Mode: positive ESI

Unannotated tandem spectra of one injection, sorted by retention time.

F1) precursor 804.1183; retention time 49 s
above 15% of base peak	181.0867 183.1006
below 15%	184.1024 185.0410 249.7361 366.9461 381.4120 383.0932 452.7841 460.4940 503.0318 537.8541 540.5287 576.9326 587.4850 592.8392 613.0215 622.0366 643.1519 653.7618 684.9614 746.8314

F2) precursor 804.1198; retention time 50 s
above 15% of base peak	183.0984
below 15%	181.0801 184.1021 185.0348 223.0206 271.0036 349.9719 367.0917 371.1266 378.8638 396.9570 411.1158 415.9294 422.4423 428.8237 532.8951 642.8979 644.0006 645.0065 646.5413 710.7108 757.9443

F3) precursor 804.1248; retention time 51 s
above 15% of base peak	181.0821 183.0999
below 15%	184.1029 185.0407 185.1112 204.0260 224.1264 246.9897 357.8467 369.0872 375.1835 386.9638 389.7240 431.9320 438.0309 445.1120 455.0932 499.9294 524.4125 644.0089 647.1951 685.0680

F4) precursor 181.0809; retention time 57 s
above 15% of base peak	85.0657 90.9395 125.0417 129.0299 141.9610 159.9710 163.1258 171.0611

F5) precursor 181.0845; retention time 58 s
above 15% of base peak	181.0852
below 15%	111.0798 117.9448 123.0418 124.0504 131.0025 140.9593 141.9607 146.0154 147.9704 157.9741 159.9666 160.0172 162.1077 165.0920 170.9653 171.0966 177.9810

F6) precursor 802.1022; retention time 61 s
above 15% of base peak	181.0843 182.0857 183.0977 644.0145
below 15%	82.9441 179.0755 181.0525 265.1414 279.8756 328.9620 336.2888 386.8761 493.0178 493.0463 494.9713 514.0126 622.0356 655.0685 661.9976 691.8784 692.6007 693.1489

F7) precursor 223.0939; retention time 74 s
above 15% of base peak	223.0919
below 15%	84.9615 136.9278 141.0904 163.0023 189.9785 200.9715 205.0415 205.0861 205.1346 205.1574 213.0112

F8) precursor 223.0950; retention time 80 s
above 15% of base peak	172.0424 223.0915
below 15%	84.9598 139.0416 145.0497 147.0454 150.0923 157.0169 157.9799 172.9442 178.0977 179.0210 190.9721 191.9704 201.9937 205.0788 209.0125 213.0769

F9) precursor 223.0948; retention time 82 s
above 15% of base peak	223.0911
below 15%	107.0359 121.0825 141.0920 152.0737 168.9096 193.9988 199.0522 201.0465 205.0949 211.0107 218.9555 220.0208

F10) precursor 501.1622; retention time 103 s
above 15% of base peak	501.1553
below 15%	147.0462 179.0872 183.0648 217.1280 236.0365 268.8825 280.1410 289.0016 295.0857 317.0896 369.1139 373.1256 384.9506 387.0250 393.9827 403.1181 420.5154 456.9289 460.9554 464.1440 469.4537

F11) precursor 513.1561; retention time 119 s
above 15% of base peak	513.1607
below 15%	153.0506 179.0715 185.0857 202.0502 238.9724 241.9750 249.1369 285.0730 292.8568 314.1019 329.0949 338.1317 351.1775 363.1048 393.9181 401.1175 413.0207 413.1056 450.5444 476.9260 511.0902

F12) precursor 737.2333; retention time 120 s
above 15% of base peak	185.0820 498.1491
below 15%	167.0766 223.0564 231.0364 263.0229 310.2016 317.0789 319.1547 321.0509 406.1125 424.1506 499.1589 501.1559 517.1308 533.0016 536.1447 545.5316 553.1144 575.1110 589.5151 607.0645

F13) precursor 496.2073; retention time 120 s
above 15% of base peak	185.0788 186.0804 281.1004
below 15%	85.0299 88.0534 97.0292 115.0400 153.0510 154.0530 163.0592 182.0613 197.0786 219.0118 223.0511 227.0889 263.1125 265.0434 311.1147 317.0765 347.1315 351.0649 376.1106

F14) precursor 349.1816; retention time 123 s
above 15% of base peak	153.0552 185.0815 186.0798 349.1847
below 15%	111.0435 111.9757 127.0726 154.0586 178.0753 181.0685 211.0851 213.0776 240.9359 250.0748 255.1076 293.1169 297.0212 312.9781 315.0731 317.0251 334.3048 339.0341

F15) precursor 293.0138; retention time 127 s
above 15% of base peak	139.0399 293.0162
below 15%	95.0875 130.0489 154.0165 156.0144 167.0646 168.0238 201.0097 212.0717 219.0899 222.0897 225.1019 232.0972 232.1520 233.0687 235.0390 267.0692 268.0796 271.0343 280.0738 283.0988

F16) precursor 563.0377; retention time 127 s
above 15% of base peak	293.0115 294.0169
below 15%	135.0001 208.0682 249.0958 282.0898 292.1881 294.9914 295.1474 334.0453 355.9671 363.0295 363.0794 382.0264 423.0344 425.0760 426.1416 440.9799 457.1712 490.1819 496.0506 561.2995

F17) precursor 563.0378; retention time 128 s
above 15% of base peak	293.0145 294.0116
below 15%	123.1339 181.1071 185.0683 223.0857 271.0173 283.1338 292.9747 293.1989 295.0072 295.1578 311.0099 332.0187 334.9635 363.0041 390.9991 396.0723 446.6903 451.1116 501.0925 530.9992

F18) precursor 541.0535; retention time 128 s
above 15% of base peak	156.0104 271.0325 272.0378 273.0253
below 15%	137.0792 167.0749 209.0842 213.9813 269.1278 273.0775 283.1114 293.0146 309.9810 316.0375 318.9437 328.9606 345.0032 348.0947 363.0114 397.1500 416.0788 525.2214

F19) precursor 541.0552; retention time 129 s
above 15% of base peak	156.0104 271.0325 272.0335 273.0278
below 15%	110.0574 163.0732 177.9742 221.0995 267.1216 267.1558 269.1367 282.9880 284.1124 314.9995 323.1434 342.1182 344.9922 412.9387 422.9652 452.5525 507.9958 539.2173

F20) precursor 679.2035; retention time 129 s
above 15% of base peak	409.1837
below 15%	207.0622 228.9608 271.0300 293.0238 298.1214 326.9710 328.9341 346.9938 359.9582 377.9788 410.1877 411.1874 413.1866 427.1654 468.5173 512.9771 549.9061 583.5816 609.3591 622.0364 622.0762

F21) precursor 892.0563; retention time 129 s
above 15% of base peak	156.0071 271.0336 622.0284 623.0292
below 15%	269.1518 272.0393 273.0349 314.9949 326.9860 331.9530 354.1514 363.0083 409.1894 475.9965 477.9840 531.0458 540.0093 549.7303 590.6051 611.5298 642.5930 674.0953

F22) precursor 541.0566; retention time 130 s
above 15% of base peak	156.0118 271.0312 272.0365
below 15%	108.0508 108.9953 116.0241 156.1324 158.0055 191.1330 269.1349 273.0276 273.0676 275.0021 285.9724 345.0039 345.9837 348.0782 379.1656 398.0674 443.1546 460.9707 513.9769

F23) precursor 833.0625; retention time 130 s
above 15% of base peak	293.0147 294.0160 563.0349
below 15%	197.0952 271.0271 295.0079 311.0222 314.9912 329.0275 369.0985 391.0420 393.9842 419.4466 471.0330 524.6204 531.1182 564.0474 565.0330 569.8719 671.9476 675.5164 797.0576

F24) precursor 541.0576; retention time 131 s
above 15% of base peak	156.0111 271.0305 272.0298
below 15%	108.0459 117.0269 151.0292 157.0119 158.0130 176.0134 204.0072 248.1558 268.1023 268.1696 269.1303 273.0305 281.1412 294.0126 326.9996 327.0671 383.1702 425.1455 525.2593

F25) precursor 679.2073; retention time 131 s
above 15% of base peak	409.1822 410.1829
below 15%	116.0279 271.0323 272.0353 293.1351 297.0817 305.1541 317.0873 324.9435 344.9991 348.0895 363.0042 379.4278 411.2172 413.1308 443.2055 448.9156 449.3767 541.1824 543.1341 569.0512

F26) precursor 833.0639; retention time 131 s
above 15% of base peak	293.0129 294.0151
below 15%	216.9443 271.0306 271.1716 292.9602 295.0072 311.0121 312.0273 326.9967 348.0928 447.0304 447.1986 472.0871 563.0389 565.0322 565.1407 644.0103 653.5993 679.1115 710.5246 757.9141

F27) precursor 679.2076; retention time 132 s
above 15% of base peak	409.1855 410.1879
below 15%	113.0612 157.0555 229.1234 270.9925 271.0266 287.0996 315.0095 317.0390 327.9634 344.9844 411.1996 413.1854 465.8881 511.5905 514.0188 541.6001 541.6776 572.6473 598.0280 605.9395

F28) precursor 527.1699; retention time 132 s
above 15% of base peak	527.1721
below 15%	98.0566 162.0519 163.0288 196.9425 205.0849 223.0480 227.1064 254.1460 267.1619 275.9716 314.0121 345.0218 363.0052 369.0775 377.0957 399.9751 421.8961 465.2009 467.1542 482.0276 509.1133

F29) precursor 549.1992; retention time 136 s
above 15% of base peak	549.1937
below 15%	85.0257 123.0805 133.0267 147.0454 150.0245 207.1111 252.9366 299.0460 337.0896 348.9997 351.0630 362.9971 372.9152 388.1392 399.1049 430.0901 452.1306 459.1028 475.5342 492.9849 499.9997

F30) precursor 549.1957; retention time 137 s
above 15% of base peak	387.1367 549.1934
below 15%	181.0496 192.0461 197.0955 200.1338 201.9694 204.0482 225.1432 267.1607 283.1456 307.1016 335.9539 346.0919 350.4277 403.0995 440.0179 451.1891 461.1050 476.0886 489.8606 506.9400

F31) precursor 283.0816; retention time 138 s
above 15% of base peak	101.0197 101.0585 102.9490 138.9929 141.0883 172.9922 179.0849 203.0609 219.0858 227.0735 239.0961 241.0653 251.0876 259.2631 259.8036 264.0923 265.1432 267.1264 268.0829 271.0980 281.1282
below 15%	205.0643

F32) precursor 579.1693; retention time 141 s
above 15% of base peak	579.1699
below 15%	181.0531 187.0355 191.0377 236.0512 249.0692 268.0702 277.0193 284.0787 302.0486 323.1017 355.0804 401.1638 417.1638 420.1110 437.1982 461.0553 464.1751 503.1581 507.6661 513.7386 518.0234

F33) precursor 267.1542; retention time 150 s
above 15% of base peak	267.1541
below 15%	115.0503 120.0788 151.1061 165.0648 181.0172 185.1302 196.9939 202.0453 207.1014 208.1531 209.1154 218.0594 226.9552 235.0306 239.9823 249.1153 249.1537 251.0504 260.9459 265.1149 265.1435

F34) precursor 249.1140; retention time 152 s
above 15% of base peak	143.0768 187.0797 249.1119
below 15%	113.0439 141.0732 145.0100 145.0635 170.0689 176.0722 189.0981 191.0637 194.1114 194.9901 203.0727 205.0791 206.8944 216.0804 221.0804 223.0143 225.0967 231.1070 233.0654

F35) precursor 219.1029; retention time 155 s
above 15% of base peak	189.0918 219.1006
below 15%	144.0533 145.0715 157.0763 159.0738 161.0888 163.0723 169.0658 174.0800 175.0730 177.0909 182.1068 186.0650 189.0595 201.0891 213.9907

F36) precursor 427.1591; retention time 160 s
above 15% of base peak	265.1051 427.1576
below 15%	117.0896 137.0701 166.9360 194.0601 203.0563 223.0829 258.9580 265.1408 273.0693 290.9223 291.0394 293.0439 317.1456 321.1240 339.1099 344.1042 355.1125 376.1855 412.2274 425.2089

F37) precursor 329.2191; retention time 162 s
above 15% of base peak	155.1055 329.2201
below 15%	85.0299 95.0851 137.0631 138.1098 147.1175 154.9926 159.1104 168.0666 175.1206 184.0469 191.1436 199.0762 207.0088 213.1218 237.0934 240.0378 253.1320 258.0896 285.1105 313.1453

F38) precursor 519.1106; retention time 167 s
above 15% of base peak	519.1135
below 15%	145.0448 163.1094 181.0487 201.0251 217.9424 227.1650 266.0283 268.2905 276.0458 317.0874 323.0225 360.0869 374.0427 383.0979 387.0665 388.2364 405.1042 455.1551 501.0927 516.2469 517.1399

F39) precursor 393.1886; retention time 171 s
above 15% of base peak	393.1894
below 15%	112.0488 136.9908 162.0372 166.9997 177.0554 181.0476 202.1336 221.0338 251.0893 277.9747 282.1893 300.0424 321.0501 340.2005 352.0797 365.1656 370.8703 371.1249 376.1939 385.2142 391.1389

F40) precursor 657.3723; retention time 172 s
above 15% of base peak	181.0473 657.3688
below 15%	151.0410 189.0421 209.1525 226.9404 319.1073 332.2804 351.2002 369.1556 371.0496 409.1501 435.2224 458.9491 461.1217 469.2745 498.9341 562.1786 583.1416 622.0372 654.4203 654.7910

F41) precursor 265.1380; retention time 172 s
above 15% of base peak	265.1401
below 15%	79.0553 85.0758 91.0273 120.0808 128.9862 163.0739 171.1168 172.9976 173.0639 188.0692 193.0786 206.1011 207.0140 207.2462 211.1529 229.0019 239.0807 240.8814 247.0143 248.1370 253.0526

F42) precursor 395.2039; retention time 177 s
above 15% of base peak	395.2051
below 15%	109.0305 152.0500 159.0732 167.0708 168.0746 207.0543 209.0836 223.1431 230.0952 231.0550 239.1671 253.9275 265.0713 284.0662 288.0156 303.1836 310.0663 323.1727 328.0944 344.9827 393.1911

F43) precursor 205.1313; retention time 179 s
above 15% of base peak	178.1200 205.1324
below 15%	115.0481 123.0837 165.1268 169.0568 173.0602 179.1245 185.0564 195.0883 196.1085 196.1323 196.9760

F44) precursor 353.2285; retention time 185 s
above 15% of base peak	351.2147 353.2281
below 15%	85.0632 99.0432 116.0818 123.0926 137.0647 165.0832 181.0557 183.1005 191.1058 209.0737 233.0754 239.9920 252.9955 313.0056 319.1921 325.0801 325.1646 326.1162 335.2279 351.1802

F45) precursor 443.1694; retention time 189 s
above 15% of base peak	443.1665
below 15%	84.0789 169.0863 207.0202 225.1468 239.1311 248.0900 249.1201 291.1315 297.1548 298.2006 323.0951 323.1729 357.0927 359.0116 360.1155 361.0849 394.0943 413.2274 426.2523 435.0938 441.2540

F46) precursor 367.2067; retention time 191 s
above 15% of base peak	251.1247 367.2069
below 15%	111.0404 124.0473 127.0769 135.0844 181.0500 184.9801 187.1161 223.0211 237.0670 245.1112 249.1384 252.1356 265.1466 273.1748 288.1113 306.1754 309.1681 345.1616 365.1614 365.2309

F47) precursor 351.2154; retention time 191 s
above 15% of base peak	351.2120
below 15%	146.0570 149.0568 154.1166 167.0041 182.0579 195.0951 215.0958 221.1149 237.0390 247.0983 263.0744 275.0397 288.9068 288.9828 293.1366 297.0703 300.9489 309.0404 311.7254 333.2042 349.1936

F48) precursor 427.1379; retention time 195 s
above 15% of base peak	357.7363 427.1354
below 15%	222.1288 230.0562 232.0760 245.0616 259.0496 271.1171 278.9644 284.9747 296.1212 321.0159 328.0073 333.0117 344.1422 364.0893 364.1795 386.9915 399.9508 402.0793 404.4653 425.2469

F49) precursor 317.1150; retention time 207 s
above 15% of base peak	107.0505 185.0388 260.0965 291.0404 315.1831 317.1162
below 15%	97.0270 115.0427 121.0577 133.0496 147.0300 147.0805 183.0065 189.0097 194.0470 195.0211 200.1521 213.0496 231.0144 233.0680 249.0209 251.0966

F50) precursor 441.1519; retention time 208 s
above 15% of base peak	441.1471
below 15%	85.0299 145.0610 177.0806 189.1079 201.8501 211.0619 223.0281 227.0528 265.1382 310.1651 312.0393 335.0060 349.1475 377.0186 377.2528 382.1862 401.9587 402.0290 403.3600 423.2268 439.2311

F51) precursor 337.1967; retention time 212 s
above 15% of base peak	306.0996 335.1857 337.2005
below 15%	107.0896 137.0129 139.0068 157.1084 158.1046 180.1133 193.1170 197.1175 200.0806 200.9364 206.0468 214.0693 229.1472 247.0797 260.0990 272.0903 283.0685 299.0426 319.2365

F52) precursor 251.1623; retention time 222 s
above 15% of base peak	251.1632
below 15%	114.9209 128.0491 131.0826 142.1253 178.0621 182.0418 183.9836 195.0722 210.1008 211.1044 214.0837 227.0693 232.0819 232.1380

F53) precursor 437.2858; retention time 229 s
above 15% of base peak	435.2329 435.2820 437.2872
below 15%	109.0972 111.0840 119.0857 157.0163 157.0994 249.0525 274.9384 306.0664 331.0028 343.8029 348.1823 351.0803 365.1882 371.0926 393.0798 401.2368 402.0827 415.1903 418.1326

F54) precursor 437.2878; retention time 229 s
above 15% of base peak	435.2708
below 15%	147.1168 169.0119 195.1373 196.9719 217.1396 217.1560 225.0296 231.0592 234.8800 245.0564 251.1614 253.1044 263.0826 277.1379 281.0408 286.1087 300.0390 324.1603 354.9392 393.4512 395.4089

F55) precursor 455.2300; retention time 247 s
above 15% of base peak	455.2264
below 15%	97.0291 174.0203 190.0119 191.0645 211.0921 252.1479 267.1173 270.9453 293.1671 325.1511 364.7098 366.9272 367.4550 370.8884 377.0560 406.0286 411.1762 421.9689 438.2921 453.1918 453.2818

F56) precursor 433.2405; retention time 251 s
above 15% of base peak	227.1272 245.1363 397.2216 415.2328 416.2419
below 15%	107.0868 124.0843 125.0977 131.0898 171.1017 189.1120 215.0316 228.1337 246.1528 275.1157 351.9857 393.1075 398.2262 400.9805 403.6859 416.2138 417.2369

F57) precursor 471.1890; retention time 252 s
above 15% of base peak	227.0642 263.0804 469.2668 471.1867
below 15%	213.1350 228.1294 239.0667 240.1334 247.1685 299.0793 303.0589 303.1267 316.9120 320.1098 327.0578 370.7480 371.1964 427.1555 429.2938 447.5032 453.9486 468.2830

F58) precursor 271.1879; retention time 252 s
above 15% of base peak	271.1887
below 15%	85.0658 153.0930 214.0918 227.8603 238.1161 258.1111 269.1328

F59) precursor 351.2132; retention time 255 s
above 15% of base peak	349.1974 351.2163
below 15%	109.0986 193.0680 202.1048 205.0386 211.1487 214.0857 221.0332 245.0411 245.2507 279.0943 287.1978 293.1273 312.9962 317.9581 322.9279 328.0172 332.1750 338.7238 338.9844 349.1383

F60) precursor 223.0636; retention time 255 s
above 15% of base peak	122.0754 127.0015 133.0152 137.9785 164.0247 192.0028 192.0389 199.0646 207.0243 209.0185 211.1078 219.0580 223.0676

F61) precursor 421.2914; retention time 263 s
above 15% of base peak	419.2493 421.2894
below 15%	80.0239 139.0782 161.1297 181.0440 214.9411 216.1819 269.0331 279.1589 285.0274 286.1193 306.1838 321.1618 348.0651 349.2052 361.1951 372.1805 397.9967 401.2237 402.1387 409.6900

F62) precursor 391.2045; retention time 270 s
above 15% of base peak	391.2091
below 15%	95.0875 97.1019 107.0852 197.0751 198.0869 201.0245 210.1550 212.0206 215.0215 215.1406 231.1248 239.8667 264.8039 271.1182 273.1063 278.0867 316.1236 327.9949 354.2296 363.1149 383.1974

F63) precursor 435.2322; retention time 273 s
above 15% of base peak	433.2597 435.2330
below 15%	95.0632 130.0113 141.9809 154.0849 241.9788 250.1395 253.9821 298.9562 306.9928 316.1855 328.0513 333.1416 346.1714 349.1015 353.0896 366.2241 379.2652 381.2897 397.2255 433.2950
